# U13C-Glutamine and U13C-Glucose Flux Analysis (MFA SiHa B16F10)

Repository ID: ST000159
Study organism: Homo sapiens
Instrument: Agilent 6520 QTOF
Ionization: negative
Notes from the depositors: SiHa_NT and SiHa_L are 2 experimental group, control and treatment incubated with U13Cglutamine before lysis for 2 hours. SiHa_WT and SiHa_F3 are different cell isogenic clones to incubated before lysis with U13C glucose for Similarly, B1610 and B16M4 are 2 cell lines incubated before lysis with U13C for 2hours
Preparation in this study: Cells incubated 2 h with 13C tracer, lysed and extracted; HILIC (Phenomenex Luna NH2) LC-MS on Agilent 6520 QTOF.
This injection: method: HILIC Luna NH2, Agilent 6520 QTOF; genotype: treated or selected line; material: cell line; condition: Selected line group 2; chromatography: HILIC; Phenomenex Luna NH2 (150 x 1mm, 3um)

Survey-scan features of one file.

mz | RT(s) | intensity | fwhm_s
178.055 | 955 | 1.8e4 | 15
133.061 | 955 | 4.4e3 | 9
163.053 | 955 | 4.3e3 | 15
232.012 | 956 | 4.3e3 | 17
210.030 | 957 | 5.7e3 | 17
248.974 | 959 | 5.0e3 | 123
668.103 | 961 | 4.3e3 | 20
545.072 | 961 | 3.5e3 | 21
117.018 | 964 | 8.8e3 | 19
133.016 | 966 | 3.9e4 | 19
134.020 | 966 | 9.4e3 | 19
115.006 | 966 | 9.4e3 | 20
136.026 | 967 | 2.1e4 | 19
135.023 | 967 | 1.7e4 | 19
308.085 | 967 | 4.9e3 | 6
137.029 | 968 | 7.8e3 | 21
118.017 | 968 | 5.8e3 | 20
634.076 | 968 | 4.2e3 | 20
633.073 | 969 | 4.7e3 | 20
115.051 | 969 | 3.6e3 | 28
612.095 | 971 | 1.5e4 | 23
613.099 | 971 | 9.6e3 | 23
606.075 | 972 | 1.2e4 | 24
619.118 | 972 | 9.1e3 | 23
610.088 | 972 | 4.8e3 | 22
628.057 | 972 | 3.9e3 | 21
611.091 | 973 | 1.5e4 | 23
617.112 | 973 | 1.0e4 | 23
614.101 | 973 | 9.8e3 | 23
174.958 | 974 | 5.4e3 | 15
593.050 | 974 | 4.3e3 | 19
598.067 | 976 | 5.6e3 | 20
570.067 | 977 | 5.6e3 | 19
426.084 | 977 | 5.4e3 | 18
427.087 | 978 | 9.7e3 | 17
575.082 | 978 | 9.7e3 | 19
573.075 | 978 | 8.0e3 | 20
236.990 | 978 | 6.3e3 | 16
428.089 | 978 | 4.9e3 | 20
240.000 | 978 | 3.9e3 | 12
429.092 | 978 | 3.8e3 | 21
307.092 | 978 | 3.6e3 | 10
447.063 | 978 | 3.5e3 | 19
238.997 | 978 | 3.5e3 | 15
578.092 | 979 | 1.1e4 | 20
333.092 | 979 | 9.4e3 | 9
576.085 | 980 | 2.4e4 | 20
425.081 | 980 | 1.5e4 | 19
255.115 | 980 | 8.7e3 | 11
574.081 | 980 | 6.4e3 | 21
571.069 | 981 | 1.8e4 | 20
216.982 | 983 | 9.2e3 | 17
254.909 | 985 | 4.6e3 | 15
431.060 | 985 | 3.7e3 | 9
274.894 | 986 | 1.1e4 | 20
252.914 | 987 | 2.6e4 | 12
174.942 | 987 | 1.3e4 | 6
118.943 | 987 | 7.7e3 | 17
96.962 | 987 | 6.5e3 | 15
216.913 | 988 | 4.2e3 | 14
236.912 | 988 | 3.6e3 | 21
334.864 | 989 | 8.4e3 | 21
330.887 | 990 | 4.3e3 | 14
348.904 | 991 | 4.4e3 | 14
290.870 | 991 | 3.6e3 | 20
288.950 | 992 | 1.2e4 | 11
366.927 | 992 | 4.6e3 | 10
265.042 | 994 | 9.0e3 | 22
335.897 | 995 | 3.6e3 | 9
346.056 | 1000 | 5.3e3 | 19
194.939 | 1008 | 7.6e3 | 39
112.938 | 1008 | 5.4e3 | 19
240.872 | 1008 | 3.7e3 | 17
234.922 | 1010 | 4.2e3 | 32
286.912 | 1020 | 4.3e3 | 90
194.935 | 1021 | 7.4e3 | 4
617.163 | 1021 | 4.5e3 | 23
613.150 | 1022 | 1.2e4 | 22
615.156 | 1022 | 8.7e3 | 22
449.185 | 1022 | 6.7e3 | 19
370.021 | 1022 | 4.5e3 | 19
309.086 | 1022 | 4.3e3 | 34
306.076 | 1023 | 1.9e4 | 30
899.375 | 1023 | 6.0e3 | 20
385.156 | 1023 | 5.1e3 | 16
573.116 | 1023 | 3.4e3 | 17
611.144 | 1024 | 1.1e4 | 23
614.153 | 1024 | 8.7e3 | 23
616.159 | 1024 | 6.4e3 | 22
308.082 | 1025 | 8.7e3 | 34
310.089 | 1025 | 3.4e3 | 36
771.316 | 1026 | 2.0e4 | 13
294.885 | 1027 | 8.3e3 | 18
194.930 | 1028 | 6.7e3 | 7
658.231 | 1028 | 4.1e3 | 12
330.900 | 1029 | 6.2e3 | 16
174.949 | 1030 | 3.6e4 | 22
234.915 | 1030 | 2.5e4 | 16
252.924 | 1030 | 1.2e4 | 16
390.866 | 1030 | 5.1e3 | 14
338.892 | 1030 | 4.9e3 | 29
372.859 | 1030 | 4.5e3 | 18
256.896 | 1030 | 3.8e3 | 19
312.892 | 1031 | 1.5e4 | 14
263.006 | 1031 | 1.3e4 | 31
176.938 | 1031 | 3.4e3 | 13
544.189 | 1033 | 6.8e4 | 13
274.888 | 1033 | 3.7e3 | 17
457.157 | 1035 | 8.2e4 | 13
271.591 | 1035 | 3.8e3 | 17
350.851 | 1038 | 3.6e3 | 18
350.859 | 1043 | 5.4e3 | 15
196.909 | 1044 | 5.7e3 | 19
247.056 | 1044 | 3.4e3 | 25
195.907 | 1045 | 7.7e3 | 16
176.896 | 1045 | 7.3e3 | 17
272.882 | 1046 | 1.7e4 | 19
194.908 | 1047 | 4.4e4 | 18
116.929 | 1047 | 7.2e3 | 16
273.883 | 1049 | 3.9e3 | 18
303.085 | 1050 | 5.9e3 | 21
308.084 | 1057 | 4.0e3 | 41
685.201 | 1071 | 7.6e3 | 21
370.868 | 1080 | 5.0e3 | 114
194.937 | 1088 | 7.6e3 | 25
115.023 | 1094 | 5.0e3 | 19
194.030 | 1095 | 4.8e4 | 22
294.994 | 1095 | 5.6e3 | 21
193.027 | 1096 | 7.9e4 | 21
195.034 | 1096 | 3.9e4 | 22
197.040 | 1096 | 9.6e3 | 23
111.010 | 1096 | 7.2e3 | 22
191.020 | 1097 | 1.1e5 | 22
196.037 | 1097 | 3.3e4 | 22
114.020 | 1097 | 7.5e3 | 22
113.016 | 1097 | 7.4e3 | 23
297.002 | 1098 | 5.0e3 | 22
112.013 | 1098 | 4.7e3 | 21
440.133 | 1123 | 4.7e4 | 21
194.937 | 1124 | 6.9e3 | 17
114.927 | 1126 | 3.4e3 | 115
132.937 | 1127 | 6.9e3 | 250
138.940 | 1127 | 3.7e3 | 190
270.882 | 1129 | 8.7e3 | 184
210.916 | 1135 | 1.1e4 | 300
408.012 | 1136 | 5.2e3 | 19
306.077 | 1139 | 9.5e3 | 42
426.022 | 1142 | 1.4e4 | 19
431.039 | 1144 | 1.1e4 | 19
194.937 | 1144 | 6.8e3 | 28
308.083 | 1146 | 3.9e3 | 42
358.017 | 1160 | 4.4e3 | 22
321.066 | 1161 | 1.1e4 | 20
307.074 | 1161 | 4.9e3 | 29
322.070 | 1163 | 1.2e4 | 20
326.083 | 1163 | 4.1e3 | 22
342.045 | 1163 | 3.7e3 | 20
320.063 | 1164 | 6.2e4 | 21
323.073 | 1164 | 7.2e3 | 21
308.080 | 1164 | 4.2e3 | 35
302.053 | 1165 | 3.6e4 | 21
240.052 | 1165 | 9.3e3 | 21
325.079 | 1165 | 7.2e3 | 19
305.062 | 1165 | 4.9e3 | 20
324.076 | 1166 | 8.6e3 | 21
216.052 | 1166 | 3.6e3 | 20
194.934 | 1174 | 6.8e3 | 22
286.912 | 1185 | 5.2e3 | 131
212.912 | 1190 | 3.4e3 | 133
194.933 | 1199 | 6.6e3 | 7
192.904 | 1205 | 7.2e3 | 317
212.912 | 1207 | 3.5e3 | 88
194.938 | 1210 | 7.0e3 | 9
308.083 | 1212 | 4.5e3 | 140
196.907 | 1224 | 3.4e3 | 217
194.931 | 1239 | 6.9e3 | 9
306.077 | 1253 | 1.1e4 | 191
194.930 | 1256 | 6.5e3 | 21
525.934 | 1256 | 4.3e3 | 23
482.961 | 1258 | 9.7e3 | 21
489.985 | 1259 | 6.7e3 | 20
402.996 | 1259 | 5.2e3 | 21
486.977 | 1259 | 4.3e3 | 17
490.988 | 1259 | 3.8e3 | 22
487.979 | 1260 | 1.5e4 | 21
408.012 | 1260 | 7.7e3 | 24
485.978 | 1260 | 3.4e3 | 25
410.019 | 1261 | 3.4e3 | 22
509.997 | 1268 | 5.2e3 | 17
543.943 | 1270 | 8.6e3 | 21
512.005 | 1270 | 4.4e3 | 15
505.988 | 1271 | 3.4e4 | 21
527.967 | 1271 | 6.9e3 | 22
565.945 | 1271 | 4.4e3 | 24
509.001 | 1271 | 3.8e3 | 20
511.005 | 1273 | 2.5e4 | 21
426.022 | 1273 | 1.4e4 | 22
431.039 | 1273 | 1.0e4 | 23
548.959 | 1273 | 7.1e3 | 24
547.945 | 1273 | 5.2e3 | 25
532.986 | 1273 | 4.6e3 | 23
192.906 | 1280 | 4.7e3 | 6
413.859 | 1282 | 4.5e3 | 24
259.922 | 1287 | 3.7e3 | 108
413.859 | 1292 | 4.3e3 | 6
413.864 | 1299 | 4.7e3 | 6
194.932 | 1302 | 6.8e3 | 25
194.905 | 1308 | 4.8e3 | 13
194.933 | 1321 | 6.7e3 | 10
413.860 | 1332 | 5.4e3 | 68
395.869 | 1333 | 1.8e4 | 383
380.906 | 1334 | 5.6e3 | 264
519.849 | 1336 | 7.4e3 | 354
337.899 | 1340 | 2.7e4 | 386
439.876 | 1342 | 7.6e3 | 357
318.889 | 1344 | 7.6e3 | 377
499.843 | 1344 | 4.7e3 | 351
396.866 | 1346 | 7.4e4 | 389
257.925 | 1346 | 5.8e3 | 400
258.922 | 1347 | 2.1e4 | 412
440.873 | 1347 | 1.5e4 | 356
259.922 | 1347 | 4.4e3 | 309
335.902 | 1348 | 2.7e4 | 384
336.899 | 1349 | 1.1e5 | 386
580.814 | 1351 | 5.4e3 | 357
194.938 | 1352 | 6.0e3 | 10
339.897 | 1364 | 3.9e3 | 370
372.867 | 1366 | 4.2e3 | 216
137.937 | 1366 | 4.0e3 | 286
442.871 | 1370 | 3.8e3 | 349
518.849 | 1373 | 1.8e4 | 359
413.862 | 1377 | 4.8e3 | 11
517.852 | 1381 | 8.5e3 | 355
500.839 | 1385 | 1.0e4 | 353
270.882 | 1387 | 4.4e3 | 26
413.875 | 1393 | 5.1e3 | 10
579.816 | 1394 | 7.2e3 | 356
413.855 | 1401 | 5.0e3 | 9
682.790 | 1401 | 4.4e3 | 301
338.897 | 1402 | 2.0e4 | 385
520.848 | 1406 | 5.2e3 | 358
760.767 | 1406 | 3.8e3 | 311
578.816 | 1408 | 1.6e4 | 356
577.819 | 1417 | 7.4e3 | 356
210.915 | 1450 | 3.7e3 | 77
254.907 | 1450 | 3.4e3 | 63
413.857 | 1451 | 5.1e3 | 62
270.881 | 1459 | 3.4e3 | 28
596.814 | 1462 | 4.2e3 | 358
458.830 | 1465 | 5.9e3 | 371
399.863 | 1472 | 4.4e3 | 371
476.841 | 1483 | 1.6e4 | 379
455.835 | 1491 | 4.9e3 | 373
413.826 | 1497 | 5.4e3 | 12
196.905 | 1497 | 3.6e3 | 64
657.792 | 1509 | 3.5e3 | 348
413.853 | 1521 | 5.3e3 | 11
457.832 | 1529 | 7.4e3 | 369
413.826 | 1531 | 5.4e3 | 25
413.873 | 1531 | 5.3e3 | 25
413.850 | 1534 | 5.2e3 | 7
186.974 | 1536 | 4.4e3 | 469
413.826 | 1561 | 5.5e3 | 21
473.846 | 1562 | 1.4e4 | 369
534.809 | 1563 | 2.3e4 | 373
552.818 | 1566 | 8.3e3 | 334
413.873 | 1567 | 4.9e3 | 21
612.786 | 1567 | 4.3e3 | 239
474.843 | 1568 | 5.7e4 | 373
138.936 | 1570 | 3.5e3 | 410
414.874 | 1573 | 1.9e4 | 386
536.807 | 1573 | 8.5e3 | 345
638.783 | 1579 | 6.0e3 | 348
594.776 | 1580 | 6.6e3 | 321
533.812 | 1583 | 6.1e3 | 338
456.832 | 1584 | 2.0e4 | 374
413.853 | 1587 | 5.5e3 | 11
656.793 | 1588 | 6.5e3 | 352
415.874 | 1594 | 6.0e3 | 380
553.818 | 1594 | 3.6e3 | 293
477.840 | 1596 | 4.4e3 | 371
413.873 | 1597 | 5.1e3 | 31
416.873 | 1597 | 4.7e3 | 382
412.825 | 1599 | 1.8e4 | 385
312.900 | 1602 | 7.0e3 | 396
275.881 | 1603 | 3.4e3 | 311
274.881 | 1607 | 1.5e4 | 412
490.802 | 1607 | 8.7e3 | 211
550.769 | 1607 | 3.9e3 | 183
430.835 | 1608 | 1.2e4 | 241
311.902 | 1608 | 8.9e3 | 264
172.959 | 1609 | 2.2e5 | 566
293.892 | 1609 | 2.1e4 | 246
155.948 | 1609 | 1.5e4 | 565
196.905 | 1609 | 4.4e3 | 129
137.937 | 1609 | 4.3e3 | 254
154.948 | 1610 | 1.4e5 | 567
292.892 | 1610 | 9.6e4 | 281
370.869 | 1610 | 3.2e4 | 226
352.859 | 1610 | 2.7e4 | 257
214.914 | 1610 | 5.7e3 | 557
232.925 | 1611 | 7.8e4 | 546
310.902 | 1611 | 3.8e4 | 310
294.890 | 1611 | 1.7e4 | 309
233.925 | 1611 | 1.3e4 | 388
136.938 | 1613 | 3.6e4 | 569
173.958 | 1613 | 2.4e4 | 551
234.923 | 1614 | 1.1e4 | 543
156.946 | 1620 | 1.3e4 | 554
235.183 | 1627 | 9.5e3 | 19
174.060 | 1628 | 3.8e3 | 235
416.269 | 1628 | 3.5e3 | 76
349.077 | 1629 | 3.9e3 | 15
248.974 | 1630 | 6.1e3 | 35
349.073 | 1630 | 3.6e3 | 14
59.016 | 1631 | 3.3e4 | 19
93.037 | 1631 | 2.4e4 | 17
271.102 | 1632 | 5.9e4 | 18
211.081 | 1632 | 4.6e4 | 18
289.058 | 1632 | 3.3e4 | 19
349.025 | 1633 | 4.0e3 | 20
227.203 | 1635 | 1.5e4 | 19
265.149 | 1639 | 1.9e4 | 20
312.986 | 1639 | 4.2e3 | 196
253.021 | 1642 | 3.5e3 | 373
285.099 | 1643 | 3.0e4 | 20
255.234 | 1643 | 4.3e3 | 24
345.115 | 1644 | 7.7e3 | 18
248.976 | 1652 | 4.2e3 | 6
312.989 | 1653 | 3.4e3 | 14
283.265 | 1654 | 8.3e3 | 22
359.118 | 1660 | 4.8e3 | 24
543.100 | 1664 | 1.1e4 | 27
467.168 | 1664 | 5.3e3 | 17
405.157 | 1666 | 1.5e5 | 23
441.133 | 1666 | 2.3e4 | 22
465.170 | 1667 | 3.3e4 | 23
408.159 | 1667 | 3.7e3 | 27
194.934 | 1667 | 3.6e3 | 19
263.006 | 1676 | 1.5e4 | 252
479.175 | 1691 | 7.5e3 | 30
436.970 | 1702 | 3.5e3 | 194
456.832 | 1706 | 8.6e3 | 154
409.245 | 1715 | 6.3e3 | 51
331.268 | 1719 | 2.8e4 | 48
391.289 | 1720 | 3.2e4 | 47
332.270 | 1722 | 7.8e3 | 48
635.208 | 1724 | 5.5e3 | 35
599.232 | 1725 | 1.9e4 | 39
518.849 | 1750 | 4.4e3 | 172
745.557 | 1751 | 6.9e3 | 98
744.554 | 1762 | 1.4e4 | 103
329.288 | 1778 | 7.2e3 | 67
389.309 | 1780 | 2.2e4 | 66
822.590 | 1824 | 3.4e3 | 117
844.606 | 1840 | 4.2e3 | 74
846.623 | 1844 | 5.1e3 | 129
848.612 | 1861 | 4.7e3 | 126
849.618 | 1870 | 3.4e3 | 127
247.043 | 1985 | 4.0e3 | 226
